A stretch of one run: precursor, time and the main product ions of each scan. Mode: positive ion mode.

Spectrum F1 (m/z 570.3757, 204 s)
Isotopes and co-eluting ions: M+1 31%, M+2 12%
184.078	100
371.224	18
570.374	18
71.035	9
86.096	9
104.098	9
114.894	9
133.083	9
338.703	9

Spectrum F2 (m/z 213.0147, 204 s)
69.067	100
155.988	100

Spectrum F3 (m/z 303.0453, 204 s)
146.058	100
188.078	100
240.134	100

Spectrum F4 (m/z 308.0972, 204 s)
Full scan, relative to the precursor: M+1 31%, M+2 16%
122.994	100
122.985	67
262.097	67
189.066	33
190.074	33
194.024	33
262.081	33

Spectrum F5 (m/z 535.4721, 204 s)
184.082	100
81.071	50
109.101	50
517.302	50
535.478	50

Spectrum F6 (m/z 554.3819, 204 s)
340.052	100
285.060	75
448.059	75
71.035	50
104.103	50
177.044	50
179.041	50
391.058	50
393.064	50
446.056	50
450.042	50
85.096	25
88.059	25
96.920	25
181.049	25
184.070	25
211.146	25
230.043	25
232.042	25
287.035	25
338.031	25
342.016	25

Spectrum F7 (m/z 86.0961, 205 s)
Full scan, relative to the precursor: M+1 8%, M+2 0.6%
69.073	100
86.099	100
42.035	50
56.047	50

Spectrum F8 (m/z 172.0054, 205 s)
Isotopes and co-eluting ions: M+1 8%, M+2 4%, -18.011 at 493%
111.989	100
43.019	28
153.992	28
83.993	18
85.037	18
113.029	9

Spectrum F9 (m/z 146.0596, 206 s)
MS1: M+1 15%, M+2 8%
72.081	100
91.051	67
117.055	67
84.080	33
100.023	33
117.061	33
118.061	33
128.049	33

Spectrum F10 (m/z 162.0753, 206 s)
134.065	100
42.033	50
43.015	50
53.039	50
80.047	50
84.048	50
106.073	50
134.072	50

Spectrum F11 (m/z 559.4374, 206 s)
135.076	100
559.439	100

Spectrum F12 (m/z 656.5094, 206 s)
424.689	100
112.892	50
306.758	50

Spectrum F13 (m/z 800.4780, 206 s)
223.984	100
550.597	100
564.576	100
615.548	100
682.488	100

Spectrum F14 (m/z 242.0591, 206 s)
110.064	100

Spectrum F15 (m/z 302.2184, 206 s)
70.066	100
82.063	50
84.053	50
97.025	50
98.059	50
142.089	50
170.084	50

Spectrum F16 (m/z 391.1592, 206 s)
149.018	100
149.030	100
137.046	67
177.041	67
259.113	67
65.038	33
71.083	33
105.087	33
179.047	33
259.100	33
285.046	33

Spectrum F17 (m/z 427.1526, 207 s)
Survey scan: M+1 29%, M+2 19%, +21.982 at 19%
160.033	100
217.064	100
250.107	100
335.102	100
72.081	50
161.123	50
184.064	50
410.353	50

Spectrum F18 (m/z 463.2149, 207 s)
379.150	100
244.096	67
244.109	67
289.227	67
147.062	33
184.066	33
243.076	33
379.191	33

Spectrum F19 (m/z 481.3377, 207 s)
184.064	100
184.078	50
463.136	50

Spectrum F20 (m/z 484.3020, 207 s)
104.108	100
184.076	100

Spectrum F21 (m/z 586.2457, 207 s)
261.124	100
326.121	100
195.086	50
196.864	50
308.126	50

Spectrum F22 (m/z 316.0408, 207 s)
109.052	100
132.987	50
142.046	50
228.122	50
256.109	50
258.076	50
270.108	50
270.133	50

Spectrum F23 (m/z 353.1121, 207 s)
114.040	100
160.038	100
307.106	100
70.062	50
91.048	50
115.037	50
136.059	50
161.033	50
161.048	50
174.071	50
203.024	50
217.052	50
217.072	50
218.065	50
218.080	50
272.093	50

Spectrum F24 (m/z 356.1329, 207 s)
148.072	100
98.026	50
194.078	50
224.068	50

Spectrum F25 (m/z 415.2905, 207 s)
119.084	100
137.041	100
137.056	67
86.091	33
143.111	33
170.064	33
245.191	33
283.061	33
302.161	33

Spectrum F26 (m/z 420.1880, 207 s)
177.039	100
104.051	67
234.044	67
285.041	67
285.055	67
287.037	67
52.082	33
73.035	33
89.071	33
136.071	33
179.036	33
181.036	33
184.070	33
196.061	33
200.101	33
221.093	33
283.049	33

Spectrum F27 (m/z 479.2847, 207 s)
249.156	100
249.172	67
86.097	33
136.072	33
184.074	33
277.149	33

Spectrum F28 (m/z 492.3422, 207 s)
96.923	100
184.080	100

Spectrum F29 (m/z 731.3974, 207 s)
71.036	100
606.084	100
607.029	100

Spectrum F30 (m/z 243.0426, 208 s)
98.991	100
100.019	50
126.000	50
140.021	50
142.034	50
197.040	50

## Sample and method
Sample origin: Homo sapiens
MS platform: ABI Sciex 6600 TripleTOF
Run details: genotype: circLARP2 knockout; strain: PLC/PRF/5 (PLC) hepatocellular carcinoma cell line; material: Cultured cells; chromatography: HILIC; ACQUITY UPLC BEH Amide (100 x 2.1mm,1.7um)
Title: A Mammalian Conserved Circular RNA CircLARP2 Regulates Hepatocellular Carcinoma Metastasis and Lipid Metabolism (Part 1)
